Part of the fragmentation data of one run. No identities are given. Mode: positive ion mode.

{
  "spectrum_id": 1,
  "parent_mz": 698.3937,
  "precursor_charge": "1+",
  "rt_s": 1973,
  "ms2": [[680.3259, 1000], [600.6221, 401], [635.5092, 237], [681.1545, 232], [640.5710, 230], [533.2177, 196], [369.1183, 195], [617.5365, 181], [578.6130, 177], [513.3220, 161], [639.1292, 150], [221.1274, 141], [425.1883, 138], [653.4288, 133], [307.0378, 114], [547.7906, 112], [593.3264, 110], [184.0712, 102], [542.6002, 98], [557.6842, 95], [407.4594, 93], [519.2035, 92]]
}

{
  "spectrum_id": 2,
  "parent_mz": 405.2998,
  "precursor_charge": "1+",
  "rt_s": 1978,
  "ms2": [[247.1075, 1000], [289.1169, 954], [149.0164, 686], [141.1364, 467], [275.1608, 391], [387.2730, 353], [99.0971, 336], [261.1603, 326], [127.1445, 222], [265.1216, 145], [360.3499, 138], [307.2637, 112], [345.2774, 111], [113.1409, 103], [293.2214, 86], [342.2632, 73], [347.2112, 69], [279.1985, 64], [369.2686, 41], [302.2922, 39], [233.1549, 38], [388.1867, 34]]
}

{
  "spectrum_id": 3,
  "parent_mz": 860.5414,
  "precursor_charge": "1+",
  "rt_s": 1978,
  "ms2": [[207.9977, 1000], [773.5043, 304], [675.5297, 243], [120.9662, 200], [653.5494, 187], [184.0730, 121], [489.2405, 44], [693.5291, 41], [194.8483, 33], [537.5961, 32], [427.2450, 31], [147.9892, 30], [209.9141, 30], [237.1212, 27], [157.8093, 26]]
}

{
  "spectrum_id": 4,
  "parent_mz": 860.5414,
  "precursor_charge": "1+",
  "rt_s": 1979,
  "ms2": [[675.5962, 1000], [773.6345, 680], [842.5884, 256], [653.5936, 165], [843.5934, 101], [801.6104, 89], [207.9368, 80], [674.5913, 54], [762.5771, 50], [673.5209, 47], [576.4006, 40], [824.9067, 40], [772.5033, 39], [824.2014, 36], [775.3633, 32], [671.5292, 31], [657.6562, 28], [800.5035, 28], [798.1307, 27], [544.3841, 25], [784.5649, 22], [587.3375, 22]]
}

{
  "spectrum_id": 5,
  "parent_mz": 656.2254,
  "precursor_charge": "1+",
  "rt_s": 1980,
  "ms2": [[371.0727, 1000], [593.1237, 421], [445.1407, 379], [355.0399, 360], [222.9964, 266], [431.1266, 192], [638.4871, 121], [449.1650, 106], [640.1153, 89], [450.2270, 89], [206.9821, 87], [429.1811, 74], [579.1370, 72], [611.5710, 69], [503.1978, 66], [383.2692, 60], [639.2872, 58], [447.1714, 47], [578.4438, 45], [551.1638, 43], [297.1928, 42], [598.5764, 42]]
}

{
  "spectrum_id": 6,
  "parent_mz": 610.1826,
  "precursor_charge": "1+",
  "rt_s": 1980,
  "ms2": [[355.0697, 1000], [285.0096, 300], [221.0841, 298], [299.0619, 193], [149.0448, 187], [281.0512, 155], [239.0947, 126], [400.9847, 117], [415.0366, 89], [418.9952, 71], [344.9769, 54], [266.9989, 52], [167.0555, 28], [489.0518, 21], [225.0431, 16], [326.9663, 15], [339.0380, 14], [147.0653, 13], [373.0811, 12]]
}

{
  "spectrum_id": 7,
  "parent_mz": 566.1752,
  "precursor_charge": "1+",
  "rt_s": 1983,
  "ms2": [[521.0684, 1000], [548.5201, 215], [298.9454, 204], [297.0898, 193], [503.1852, 189], [372.1397, 161], [281.0790, 120], [371.1848, 110], [547.7766, 100], [478.1048, 99], [549.4818, 93], [223.0373, 87], [521.7301, 61], [506.5497, 61], [395.3534, 56], [463.5229, 46], [436.3134, 46], [550.5161, 45], [468.4998, 38], [262.1902, 35], [505.1316, 34], [379.3983, 33]]
}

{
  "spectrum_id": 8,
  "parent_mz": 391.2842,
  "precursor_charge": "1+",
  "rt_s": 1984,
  "ms2": [[279.0805, 1000], [148.9520, 910], [113.0562, 327], [166.9609, 222], [261.0501, 211], [373.3306, 52], [259.7328, 17], [233.1750, 16], [247.0481, 14], [374.3095, 12], [328.2616, 11]]
}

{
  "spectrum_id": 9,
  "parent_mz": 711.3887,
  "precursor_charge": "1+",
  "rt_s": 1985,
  "ms2": [[653.3210, 1000], [693.3911, 500], [613.6560, 177], [666.3817, 170], [694.3705, 143], [612.7200, 124], [565.0746, 88], [624.3950, 75], [425.9858, 73], [637.4279, 73], [552.8800, 72], [651.5905, 70], [526.4490, 67], [621.5863, 64], [525.4595, 60], [478.3811, 57], [581.3525, 57], [571.6709, 55], [353.2159, 55], [447.1854, 52], [627.4496, 49], [348.1104, 48]]
}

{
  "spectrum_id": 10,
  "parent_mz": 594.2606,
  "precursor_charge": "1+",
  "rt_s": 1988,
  "ms2": [[489.0382, 1000], [429.0516, 930], [357.0730, 108], [576.5228, 46], [487.0080, 42], [549.3766, 35], [487.8057, 26], [446.9479, 22], [429.9142, 18], [585.5048, 17], [534.2330, 17], [531.5338, 17], [575.6402, 16], [341.0488, 13], [491.5061, 13], [577.5176, 11], [490.0323, 11], [496.2501, 11]]
}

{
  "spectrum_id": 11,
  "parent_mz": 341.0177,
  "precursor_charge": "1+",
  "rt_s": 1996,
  "ms2": [[323.2251, 1000], [325.0071, 854], [267.0056, 740], [281.2346, 665], [326.0776, 611], [285.2228, 446], [322.3924, 377], [296.1564, 301], [109.0668, 236], [239.1423, 197], [324.2241, 182], [295.2151, 180], [123.0527, 167], [279.9197, 145], [119.1335, 129], [139.0039, 125], [305.3765, 115], [283.0054, 108], [193.1055, 104], [263.2260, 96], [180.1438, 94], [282.3390, 89]]
}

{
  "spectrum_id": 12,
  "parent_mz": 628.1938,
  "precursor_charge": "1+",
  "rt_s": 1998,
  "ms2": [[341.3010, 1000], [610.5635, 668], [342.2943, 384], [611.5573, 239], [269.3303, 105], [371.1241, 104], [374.2953, 86], [565.4703, 68], [593.2343, 55], [547.5231, 49], [609.5309, 47], [203.2505, 43], [355.1996, 42], [569.7599, 41], [481.5352, 38], [568.4109, 33], [398.2574, 33], [356.2919, 32], [223.2441, 30], [339.3077, 29], [327.3190, 29], [498.5485, 28]]
}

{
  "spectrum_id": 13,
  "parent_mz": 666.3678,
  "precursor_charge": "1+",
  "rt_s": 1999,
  "ms2": [[621.3103, 1000], [509.1848, 411], [565.2479, 125], [335.1771, 101], [279.1145, 92], [453.1228, 89], [271.2057, 69], [433.1541, 64], [223.0518, 43], [215.1430, 31], [243.1740, 13], [213.1636, 12], [377.0916, 10]]
}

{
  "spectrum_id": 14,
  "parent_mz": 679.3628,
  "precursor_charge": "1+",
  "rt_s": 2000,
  "ms2": [[661.5866, 1000], [621.3696, 901], [619.5933, 703], [606.3599, 428], [660.7769, 349], [493.4656, 334], [224.2637, 320], [623.4124, 290], [662.5114, 183], [633.7019, 175], [239.1214, 171], [553.3778, 164], [525.5488, 164], [494.4419, 153], [341.2178, 152], [503.4970, 145], [523.3560, 140], [591.2225, 136], [505.3404, 132], [175.0830, 132], [251.1221, 123], [563.4542, 117]]
}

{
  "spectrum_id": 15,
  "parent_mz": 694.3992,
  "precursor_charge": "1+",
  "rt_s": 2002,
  "ms2": [[621.4584, 1000], [676.3871, 902], [551.6183, 636], [649.6137, 419], [677.5796, 400], [184.0000, 289], [622.4977, 277], [636.7153, 226], [503.2417, 217], [550.6046, 210], [651.3626, 197], [631.4222, 195], [509.4746, 175], [658.6540, 173], [577.7845, 119], [359.3089, 106], [557.4523, 105], [535.5503, 104], [589.4697, 103], [659.7888, 102], [553.6169, 101], [648.5842, 94]]
}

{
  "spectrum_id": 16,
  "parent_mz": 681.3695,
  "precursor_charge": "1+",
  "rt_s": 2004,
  "ms2": [[622.4019, 1000], [663.2169, 728], [621.4136, 534], [635.6937, 369], [623.5333, 334], [496.4633, 263], [618.5444, 240], [646.5374, 197], [600.5096, 192], [617.5595, 188], [493.3927, 151], [625.2438, 148], [526.9502, 142], [636.5950, 139], [607.4325, 139], [565.3449, 120], [583.5012, 117], [553.6538, 115], [491.3939, 112], [593.5758, 112], [586.3248, 111], [664.1202, 106]]
}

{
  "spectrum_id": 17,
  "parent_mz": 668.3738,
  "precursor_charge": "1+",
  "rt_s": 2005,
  "ms2": [[623.3164, 1000], [511.1911, 296], [510.1883, 186], [622.3127, 124], [455.1291, 64], [567.2523, 64], [280.1173, 61], [454.1259, 58], [279.1143, 48], [336.1793, 45], [434.1575, 44], [509.1811, 40], [435.1604, 34], [566.2474, 33], [272.2096, 33], [281.1204, 30], [271.2055, 29], [224.0551, 29], [337.1824, 28], [335.1764, 27], [223.0525, 26], [453.1113, 26]]
}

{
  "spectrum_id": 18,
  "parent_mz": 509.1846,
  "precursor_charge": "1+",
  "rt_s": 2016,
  "ms2": [[453.1205, 1000], [223.0679, 160], [279.1023, 102], [397.0851, 63], [453.8516, 58], [297.1399, 21], [241.0380, 16]]
}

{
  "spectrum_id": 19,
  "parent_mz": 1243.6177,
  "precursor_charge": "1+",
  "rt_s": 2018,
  "ms2": [[621.3995, 1000], [622.4014, 878], [623.3917, 799], [1149.0010, 167], [1225.7308, 141], [624.5748, 88], [567.2446, 86], [735.6182, 82], [1183.4866, 74], [663.2712, 74], [709.4769, 67], [787.6718, 66], [889.7000, 63], [775.7549, 58], [606.9863, 57], [1109.3451, 51], [442.4083, 49], [959.3951, 47], [1133.4631, 44], [1037.7053, 36], [885.4496, 35], [1196.1307, 34]]
}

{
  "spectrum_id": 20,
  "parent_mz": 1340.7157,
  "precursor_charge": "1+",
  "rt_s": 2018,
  "ms2": [[720.3360, 1000], [719.3568, 621], [1228.0576, 125], [1323.4236, 96], [1257.8230, 94], [1290.0549, 94], [830.6993, 92], [1150.5763, 75], [1204.7975, 74], [1135.4658, 70], [1176.3824, 68], [1059.3635, 63], [1306.6708, 57], [1283.1295, 51], [722.9550, 49], [1225.4620, 49], [1266.8820, 45], [742.5482, 44], [892.5593, 35], [1278.6332, 34], [649.8870, 33], [1144.7103, 33]]
}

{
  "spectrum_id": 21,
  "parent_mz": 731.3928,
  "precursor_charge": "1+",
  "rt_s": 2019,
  "ms2": [[184.0249, 1000], [713.5496, 807], [481.3998, 527], [686.2390, 315], [714.5350, 256], [621.4707, 237], [590.6464, 216], [633.8163, 108], [643.6082, 107], [646.2491, 105], [392.2939, 101], [675.4386, 100], [671.7216, 99], [695.3140, 81], [371.1166, 77], [722.9744, 75], [549.3355, 75], [697.3556, 74], [427.3976, 73], [185.0410, 65], [626.1591, 65], [513.2615, 65]]
}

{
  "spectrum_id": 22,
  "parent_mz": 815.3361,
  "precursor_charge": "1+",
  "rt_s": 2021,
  "ms2": [[195.0358, 1000], [184.0731, 612], [116.9680, 421], [185.0767, 28], [630.5543, 28], [565.2397, 26], [124.9998, 22], [134.9783, 15], [631.5788, 12], [168.0873, 11], [103.9942, 11], [533.1845, 11], [782.9250, 10], [227.1764, 10], [800.2706, 10], [531.0887, 10], [468.1346, 10]]
}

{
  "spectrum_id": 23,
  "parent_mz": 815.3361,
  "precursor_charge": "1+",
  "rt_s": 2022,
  "ms2": [[194.9745, 1000], [630.5674, 623], [629.5681, 246], [183.9683, 149], [797.7031, 62], [796.5941, 39], [628.5990, 20], [727.3694, 17], [674.5814, 16], [717.6282, 14], [656.9506, 13], [184.8997, 12], [771.4797, 12], [195.9170, 12]]
}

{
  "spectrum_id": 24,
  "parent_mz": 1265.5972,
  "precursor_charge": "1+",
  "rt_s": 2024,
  "ms2": [[644.3436, 1000], [645.3538, 600], [643.3681, 580], [646.5081, 15]]
}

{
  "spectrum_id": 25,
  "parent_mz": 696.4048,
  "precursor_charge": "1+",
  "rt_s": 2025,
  "ms2": [[621.3370, 1000], [511.5124, 650], [678.4847, 305], [679.4026, 241], [623.3757, 238], [651.4391, 233], [622.4836, 203], [654.5255, 167], [636.5168, 159], [660.5150, 156], [598.6823, 140], [615.5944, 139], [633.6071, 124], [639.2896, 120], [637.4883, 113], [624.2910, 99], [603.6913, 96], [499.9980, 86], [596.5056, 67], [555.5726, 67], [385.3142, 58], [490.5213, 58]]
}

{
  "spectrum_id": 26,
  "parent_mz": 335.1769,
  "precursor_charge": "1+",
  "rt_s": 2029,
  "ms2": [[279.0517, 1000], [243.1317, 421], [271.1380, 348], [223.0256, 203], [277.0950, 112], [281.0973, 76], [215.0640, 72], [213.0892, 67], [204.9654, 39], [305.1438, 28], [193.0456, 24], [317.2030, 24], [231.0883, 22], [283.1053, 19], [269.2514, 18], [249.0559, 16], [255.2264, 16], [253.2152, 16], [158.9746, 14], [197.1484, 13], [233.1429, 11]]
}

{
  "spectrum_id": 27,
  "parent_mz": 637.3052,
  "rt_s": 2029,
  "ms2": [[581.2426, 1000], [525.1796, 562], [393.0866, 278], [637.3052, 243], [337.0237, 165], [469.1176, 95], [147.1169, 40], [449.1493, 35], [239.0469, 31], [295.1093, 23], [369.1834, 10]]
}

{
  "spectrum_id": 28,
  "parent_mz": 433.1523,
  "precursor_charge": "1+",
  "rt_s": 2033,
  "ms2": [[377.1082, 1000], [321.0134, 277], [279.1069, 218], [244.9714, 92], [215.1158, 70], [223.0150, 66], [335.1878, 43], [322.9074, 30], [159.0684, 22], [378.1374, 16], [187.0602, 15], [415.3780, 14], [271.2159, 14], [189.1430, 11], [147.0451, 10]]
}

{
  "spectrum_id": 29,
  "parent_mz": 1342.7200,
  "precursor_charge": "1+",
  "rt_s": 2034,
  "ms2": [[722.4799, 1000], [706.5908, 232], [674.4913, 210], [721.5242, 204], [519.0887, 127], [1243.3047, 120], [1286.6520, 94], [1299.4276, 91], [553.1107, 91], [1256.4601, 91], [894.7018, 85], [1200.2250, 85], [1015.2941, 82], [1251.3933, 77], [1257.8383, 76], [827.8363, 71], [723.7256, 69], [1237.6909, 65], [1152.3695, 59], [1285.6067, 58], [971.5320, 51], [984.6171, 49]]
}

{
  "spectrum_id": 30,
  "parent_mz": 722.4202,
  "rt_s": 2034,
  "ms2": [[100.1122, 1000], [101.1154, 305], [184.0732, 122], [623.3169, 62], [102.1190, 20], [622.3146, 17]]
}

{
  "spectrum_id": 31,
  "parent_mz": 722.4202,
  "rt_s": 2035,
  "ms2": [[623.4376, 1000], [622.3613, 417], [704.5745, 257], [496.4064, 190], [705.5104, 140], [183.9772, 121], [621.4379, 84], [478.5118, 79], [579.5238, 77], [468.3714, 61], [662.5168, 60], [659.5638, 54], [624.6367, 48], [450.3687, 47], [641.5786, 41], [581.5394, 39], [537.4566, 38], [688.6172, 35], [648.5120, 34], [677.6599, 33], [664.5428, 31], [607.6272, 28]]
}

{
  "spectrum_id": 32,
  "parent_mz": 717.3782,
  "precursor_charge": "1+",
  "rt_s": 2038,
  "ms2": [[619.5573, 1000], [699.4165, 664], [659.1669, 361], [183.9849, 221], [421.3258, 194], [700.4243, 171], [640.3402, 130], [672.4048, 104], [490.2018, 101], [673.4786, 101], [576.5388, 94], [563.9735, 90], [615.1228, 79], [573.4486, 78], [636.5498, 77], [675.3175, 75], [532.4216, 75], [276.0818, 74], [501.3886, 72], [352.3696, 72], [181.0440, 71], [363.3060, 69]]
}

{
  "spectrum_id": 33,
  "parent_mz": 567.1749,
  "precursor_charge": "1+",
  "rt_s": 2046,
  "ms2": [[522.0940, 1000], [511.2047, 208], [521.2729, 112], [510.2850, 44], [281.9799, 41], [549.2904, 38], [300.0147, 35], [281.0157, 32], [504.2526, 30], [298.1625, 29], [297.0920, 25], [455.2049, 21], [522.8273, 20], [337.1706, 19], [223.0104, 17], [520.4247, 16], [336.1385, 16], [299.0409, 16], [224.1163, 14], [335.2598, 14], [273.1983, 13], [507.2090, 10]]
}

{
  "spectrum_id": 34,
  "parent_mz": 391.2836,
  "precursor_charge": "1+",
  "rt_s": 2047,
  "ms2": [[279.1440, 1000], [148.9651, 915], [113.0852, 342], [260.9966, 246], [166.9480, 178], [373.3651, 55], [233.1822, 23], [250.9892, 17], [279.9528, 12], [374.3613, 12]]
}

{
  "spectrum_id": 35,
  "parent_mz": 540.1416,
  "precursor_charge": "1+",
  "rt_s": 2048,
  "ms2": [[523.1763, 1000], [522.5186, 520], [495.4059, 416], [477.3850, 397], [507.1446, 319], [459.4987, 166], [283.0294, 86], [521.3448, 80], [494.4959, 72], [480.4094, 47], [506.2774, 45], [309.3376, 37], [437.3646, 33], [504.2923, 33], [327.0704, 33], [282.1436, 33], [481.6551, 33], [478.0861, 32], [455.1328, 32], [267.2758, 29], [484.2721, 28], [361.2455, 28]]
}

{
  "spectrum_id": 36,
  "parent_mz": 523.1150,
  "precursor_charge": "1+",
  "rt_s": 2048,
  "ms2": [[505.1865, 1000], [282.9632, 930], [280.9781, 660], [299.0011, 477], [224.9784, 348], [222.9856, 344], [281.9980, 271], [504.4219, 262], [301.0115, 242], [296.9939, 205], [223.9890, 169], [298.1743, 121], [300.0147, 111], [506.1852, 109], [208.9395, 93], [491.1176, 81], [477.3988, 67], [465.1599, 65], [285.0433, 57], [206.9843, 52], [478.3994, 48], [460.3016, 44]]
}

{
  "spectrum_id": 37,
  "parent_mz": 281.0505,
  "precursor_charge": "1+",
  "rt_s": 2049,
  "ms2": [[281.0513, 1000], [265.0198, 130], [266.9991, 27], [221.1393, 12], [179.0926, 8], [104.9924, 7]]
}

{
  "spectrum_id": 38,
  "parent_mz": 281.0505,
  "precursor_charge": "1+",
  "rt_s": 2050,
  "ms2": [[221.0874, 1000], [263.2777, 606], [245.1940, 118], [264.1798, 74], [207.1067, 73], [235.2169, 68], [105.0283, 51], [151.1690, 42], [237.0410, 40], [223.1714, 32], [181.1534, 31], [211.1314, 31], [253.2630, 29], [217.0956, 28], [239.9958, 25], [221.8103, 25], [246.2156, 20], [179.1772, 19], [239.1787, 19], [205.1599, 18], [83.1087, 18], [185.2032, 18]]
}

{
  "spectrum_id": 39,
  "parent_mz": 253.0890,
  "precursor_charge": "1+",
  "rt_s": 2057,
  "ms2": [[210.9790, 1000], [235.1541, 862], [194.9823, 795], [217.1277, 290], [207.2317, 217], [193.0581, 151], [197.1838, 79], [169.1144, 75], [111.0756, 73], [225.2177, 61], [196.0131, 55], [155.1826, 46], [235.8801, 46], [181.0748, 43], [109.0709, 39], [217.8180, 37], [147.1895, 35], [192.1003, 34], [177.0523, 34], [175.1158, 31], [125.1566, 31], [168.0376, 27]]
}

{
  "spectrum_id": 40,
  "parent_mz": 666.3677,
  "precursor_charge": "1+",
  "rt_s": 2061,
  "ms2": [[621.3101, 1000], [509.1846, 403], [565.2476, 131], [335.1770, 97], [279.1147, 95], [453.1223, 85], [433.1541, 69], [271.2057, 68], [223.0519, 46], [215.1431, 35], [213.1633, 14], [243.1747, 12], [159.0811, 11]]
}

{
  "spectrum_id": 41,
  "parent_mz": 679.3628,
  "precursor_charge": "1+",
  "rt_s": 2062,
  "ms2": [[661.3204, 1000], [662.4299, 465], [619.3794, 287], [616.6168, 261], [549.4484, 245], [563.8718, 242], [581.4703, 217], [621.3894, 182], [510.5485, 158], [623.3532, 157], [184.1276, 154], [603.4904, 151], [415.4075, 144], [647.3676, 136], [634.4664, 114], [601.5255, 112], [503.4534, 108], [646.3326, 104], [197.1389, 99], [290.9070, 98], [652.2972, 96], [547.8982, 94]]
}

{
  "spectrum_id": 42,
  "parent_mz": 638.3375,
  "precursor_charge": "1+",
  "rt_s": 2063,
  "ms2": [[583.2691, 1000], [622.2964, 509], [432.0411, 413], [534.0013, 295], [582.2939, 203], [431.1405, 149], [621.2972, 136], [474.1322, 85], [594.4805, 76], [415.9899, 65], [581.1335, 63], [584.2749, 57], [575.6015, 48], [576.5719, 46], [433.1217, 44], [593.5744, 40], [473.0160, 38], [454.4481, 36], [579.4825, 36], [527.2341, 35], [557.3915, 32], [283.2214, 26]]
}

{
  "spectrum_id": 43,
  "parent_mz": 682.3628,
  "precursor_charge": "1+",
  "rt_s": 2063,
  "ms2": [[581.2421, 1000], [525.1791, 501], [393.0862, 202], [637.3032, 159], [337.0227, 96], [469.1176, 57], [95.0852, 24], [100.1130, 21], [109.1015, 20], [496.2654, 20], [575.8066, 18], [93.0701, 18], [441.3617, 17], [206.1423, 17], [378.3375, 16], [627.0753, 16], [399.0316, 16], [92.0019, 15], [98.1020, 13]]
}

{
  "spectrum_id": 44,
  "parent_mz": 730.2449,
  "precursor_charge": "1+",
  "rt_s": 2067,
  "ms2": [[184.0733, 1000], [355.0695, 255], [359.0285, 128], [341.0174, 68], [285.0097, 60], [589.4841, 58], [223.0627, 58], [429.0907, 51], [299.0590, 45], [454.2725, 38], [384.9806, 37], [268.7614, 34], [179.0896, 33], [345.9785, 33], [507.4095, 32], [492.4978, 32], [468.5384, 32], [527.0167, 32], [696.4414, 30], [600.2487, 30], [180.8662, 29]]
}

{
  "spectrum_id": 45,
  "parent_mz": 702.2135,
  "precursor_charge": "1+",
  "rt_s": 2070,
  "ms2": [[445.0999, 1000], [667.0480, 913], [429.1071, 541], [371.0775, 490], [684.4857, 281], [685.4351, 219], [223.0445, 181], [355.0731, 171], [297.1232, 154], [364.1410, 121], [683.7432, 99], [517.3745, 98], [207.0195, 81], [519.2219, 70], [281.0617, 62], [651.0291, 60], [639.5095, 59], [658.2548, 55], [644.5321, 52], [315.0313, 51], [341.0966, 48], [495.5109, 42]]
}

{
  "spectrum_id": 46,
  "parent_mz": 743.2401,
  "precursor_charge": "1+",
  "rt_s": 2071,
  "ms2": [[725.4958, 1000], [698.4678, 890], [683.6046, 743], [645.5680, 711], [600.5793, 546], [644.6577, 513], [488.4444, 396], [571.6262, 391], [661.5288, 385], [687.4824, 342], [558.5255, 337], [407.3086, 319], [371.2817, 298], [712.3209, 292], [429.3886, 271], [521.2440, 259], [724.6396, 241], [530.0267, 237], [684.7355, 232], [685.4991, 223], [569.4493, 218], [643.5848, 213]]
}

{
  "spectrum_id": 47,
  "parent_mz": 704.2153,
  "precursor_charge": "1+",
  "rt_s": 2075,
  "ms2": [[669.1959, 1000], [447.1190, 938], [373.1387, 415], [431.1156, 407], [445.1293, 321], [446.2639, 225], [371.0846, 221], [429.2310, 214], [430.1601, 202], [372.1459, 189], [668.5394, 156], [357.1633, 115], [223.1567, 110], [299.2854, 108], [355.1144, 105], [316.1079, 93], [184.1419, 73], [298.0398, 62], [519.2568, 61], [314.9138, 60], [652.9435, 59], [686.8658, 52]]
}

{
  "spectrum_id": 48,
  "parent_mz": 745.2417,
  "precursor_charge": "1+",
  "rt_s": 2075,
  "ms2": [[727.6616, 1000], [726.9885, 998], [629.5825, 980], [687.5342, 701], [643.1255, 679], [685.6790, 499], [360.2219, 496], [615.3358, 424], [298.0362, 416], [707.7867, 402], [621.3997, 400], [381.2874, 332], [437.2044, 326], [569.6096, 311], [637.7192, 311], [622.2234, 294], [427.3034, 285], [511.3354, 280], [538.7021, 251], [736.4896, 240], [700.3948, 236], [683.8120, 229]]
}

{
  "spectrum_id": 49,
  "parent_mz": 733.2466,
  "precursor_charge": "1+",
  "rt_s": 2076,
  "ms2": [[670.1460, 1000], [448.1567, 989], [447.1414, 895], [432.1208, 863], [431.1085, 701], [446.1555, 537], [430.1191, 523], [184.0629, 517], [373.0712, 444], [374.0690, 413], [372.1155, 395], [356.0851, 315], [371.1080, 287], [429.1099, 287], [357.0815, 257], [358.0945, 219], [445.1270, 205], [355.0839, 189], [654.0369, 160], [223.0520, 159], [297.0726, 137], [224.0845, 135]]
}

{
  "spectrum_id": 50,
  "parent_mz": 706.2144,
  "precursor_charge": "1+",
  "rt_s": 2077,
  "ms2": [[184.0061, 1000], [671.1061, 911], [447.0096, 381], [449.0362, 251], [431.1894, 197], [373.0312, 192], [448.0913, 175], [433.0845, 155], [521.3599, 153], [374.1019, 142], [432.0124, 127], [688.4268, 126], [375.0488, 91], [357.1310, 73], [359.0734, 70], [646.5040, 68], [689.3408, 67], [661.6060, 61], [184.9815, 57], [225.0857, 54], [429.1508, 54], [372.1534, 46]]
}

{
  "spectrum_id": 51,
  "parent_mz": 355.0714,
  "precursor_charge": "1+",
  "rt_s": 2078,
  "ms2": [[266.9788, 1000], [103.0280, 436], [175.0571, 332], [337.2660, 174], [339.1191, 52], [336.4003, 51], [284.9590, 46], [176.0772, 42], [338.2027, 42], [104.0461, 40], [255.0551, 26], [309.2211, 20], [269.0733, 14], [295.1468, 12], [268.2672, 11]]
}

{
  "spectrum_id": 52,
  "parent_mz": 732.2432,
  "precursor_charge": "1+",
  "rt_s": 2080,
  "ms2": [[431.0998, 1000], [447.0830, 919], [669.0776, 849], [373.1517, 624], [446.1541, 462], [445.1667, 454], [430.1074, 444], [371.0634, 430], [429.1532, 370], [357.0494, 365], [355.1361, 343], [372.0717, 252], [223.0598, 234], [281.0051, 157], [297.1244, 151], [356.0935, 143], [521.1584, 111], [184.1324, 111], [653.1270, 97], [224.0489, 97], [225.0972, 84], [207.1054, 75]]
}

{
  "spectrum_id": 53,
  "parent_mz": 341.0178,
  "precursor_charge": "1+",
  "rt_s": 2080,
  "ms2": [[341.0180, 1000], [324.9868, 375], [91.0573, 11], [326.9640, 7]]
}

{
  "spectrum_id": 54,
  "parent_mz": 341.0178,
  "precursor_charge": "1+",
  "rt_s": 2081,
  "ms2": [[324.9501, 1000], [323.2946, 554], [325.9745, 300], [305.3364, 207], [295.2664, 53], [281.2145, 48], [123.1432, 45], [267.2393, 40], [249.2837, 37], [213.1762, 37], [284.3367, 35], [299.2710, 34], [285.2716, 32], [296.2979, 29], [95.0849, 29], [235.2049, 29], [304.3537, 25], [167.0942, 24], [109.0884, 23], [256.2889, 21], [227.2131, 21], [214.2071, 20]]
}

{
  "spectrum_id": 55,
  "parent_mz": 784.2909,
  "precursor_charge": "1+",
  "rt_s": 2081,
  "ms2": [[100.1122, 1000], [184.0733, 920], [207.9982, 197], [185.0769, 79], [155.0103, 46], [577.5210, 41], [599.5009, 36], [125.0003, 32], [95.0856, 25], [93.0693, 24], [146.9805, 24], [211.0356, 24], [341.0181, 21], [186.0779, 18], [748.6245, 18], [122.8806, 18], [266.2822, 17], [300.2605, 17], [629.5826, 16], [113.9321, 16], [355.3410, 14], [94.9197, 13]]
}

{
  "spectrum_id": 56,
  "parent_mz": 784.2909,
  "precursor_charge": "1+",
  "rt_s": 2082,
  "ms2": [[599.5015, 1000], [183.9949, 518], [643.6140, 390], [725.5520, 367], [724.4878, 359], [766.6047, 248], [421.2737, 218], [208.0254, 169], [577.6049, 159], [697.5267, 158], [748.5497, 135], [473.3659, 128], [445.0649, 115], [429.1429, 109], [371.1248, 91], [765.9685, 81], [686.4968, 80], [527.3570, 77], [355.0996, 76], [364.2327, 74], [269.1813, 72], [642.5698, 71]]
}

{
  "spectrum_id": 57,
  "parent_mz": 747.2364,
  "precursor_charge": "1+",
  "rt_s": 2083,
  "ms2": [[184.0810, 1000], [729.5070, 367], [649.5951, 251], [371.1674, 222], [463.2997, 155], [559.3094, 109], [731.4559, 105], [446.2305, 104], [687.3075, 89], [430.2260, 81], [652.2863, 73], [653.5945, 68], [730.4248, 68], [674.6771, 67], [185.0257, 65], [567.0182, 64], [547.7228, 61], [562.5303, 58], [557.2236, 56], [504.0162, 55], [626.7443, 52], [704.7186, 52]]
}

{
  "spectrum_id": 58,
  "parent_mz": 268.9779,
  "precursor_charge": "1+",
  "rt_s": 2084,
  "ms2": [[268.9785, 1000], [251.2007, 22], [252.9651, 13], [95.0859, 8], [123.1186, 6], [205.1262, 6], [250.2152, 5], [175.9786, 5]]
}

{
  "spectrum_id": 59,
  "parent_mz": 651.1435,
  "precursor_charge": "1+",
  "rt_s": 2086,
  "ms2": [[595.2549, 1000], [606.6002, 817], [341.2359, 752], [633.4922, 679], [587.6414, 599], [593.3260, 592], [429.1311, 581], [591.4251, 540], [355.0931, 511], [605.4118, 447], [632.6047, 434], [221.0261, 362], [281.0696, 335], [489.1314, 327], [466.3605, 297], [445.2119, 293], [588.5541, 256], [539.4153, 251], [617.5104, 242], [553.5258, 242], [590.4971, 236], [389.1606, 236]]
}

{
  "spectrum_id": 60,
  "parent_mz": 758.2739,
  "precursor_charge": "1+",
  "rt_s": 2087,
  "ms2": [[184.0047, 1000], [503.1318, 875], [280.9634, 732], [429.0614, 435], [698.5417, 385], [740.5692, 235], [699.5304, 213], [355.1165, 155], [573.5563, 126], [739.8351, 120], [617.6589, 110], [340.9449, 102], [415.0266, 84], [741.3990, 64], [574.5239, 54], [660.5238, 47], [267.1091, 38], [496.4107, 36], [628.4708, 36], [593.1912, 34], [714.6204, 33], [610.6455, 30]]
}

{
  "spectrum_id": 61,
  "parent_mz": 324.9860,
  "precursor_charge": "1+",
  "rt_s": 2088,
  "ms2": [[307.2729, 1000], [289.2302, 120], [283.0426, 107], [279.2672, 101], [265.0781, 98], [183.1422, 97], [307.9274, 89], [306.2166, 86], [225.1973, 85], [293.2634, 83], [227.1363, 77], [251.1771, 76], [137.0688, 73], [261.1198, 65], [268.2639, 55], [161.0136, 54], [255.2060, 53], [253.8761, 52], [193.1273, 51], [149.0782, 47], [294.9280, 45], [122.0552, 44]]
}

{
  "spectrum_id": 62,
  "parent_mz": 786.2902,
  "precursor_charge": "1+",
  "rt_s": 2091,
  "ms2": [[601.5665, 1000], [184.0076, 422], [768.6348, 194], [767.8486, 102], [742.1270, 93], [421.4923, 92], [726.6472, 87], [505.2479, 86], [645.5255, 86], [207.9884, 85], [600.6412, 66], [728.6321, 61], [579.7217, 57], [447.1971, 47], [669.2384, 46], [688.7257, 45], [727.7441, 39], [723.5490, 38], [656.9229, 36], [687.6730, 36], [699.6500, 35], [578.8806, 34]]
}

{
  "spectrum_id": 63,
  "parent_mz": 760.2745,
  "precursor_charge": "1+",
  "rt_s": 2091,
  "ms2": [[183.9611, 1000], [575.5472, 365], [505.1881, 218], [280.9875, 114], [742.6532, 113], [503.1277, 109], [184.8741, 97], [431.1328, 73], [355.0710, 64], [504.1498, 57], [430.1429, 55], [743.4961, 49], [741.7953, 47], [371.0742, 45], [325.1114, 41], [673.5568, 35], [429.1888, 35], [474.3344, 34], [636.6637, 31], [283.0446, 30], [357.1877, 29], [282.0169, 28]]
}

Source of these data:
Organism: Mus musculus
Mass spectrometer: LTQ Orbitrap Velos Pro
Run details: time: 2 days; method: lipidomics LC-MS/MS positive mode, LTQ Orbitrap Velos Pro; material: lung
Study: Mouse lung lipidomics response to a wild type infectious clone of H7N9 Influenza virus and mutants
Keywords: omics, lipidomics, H7N9
Accession: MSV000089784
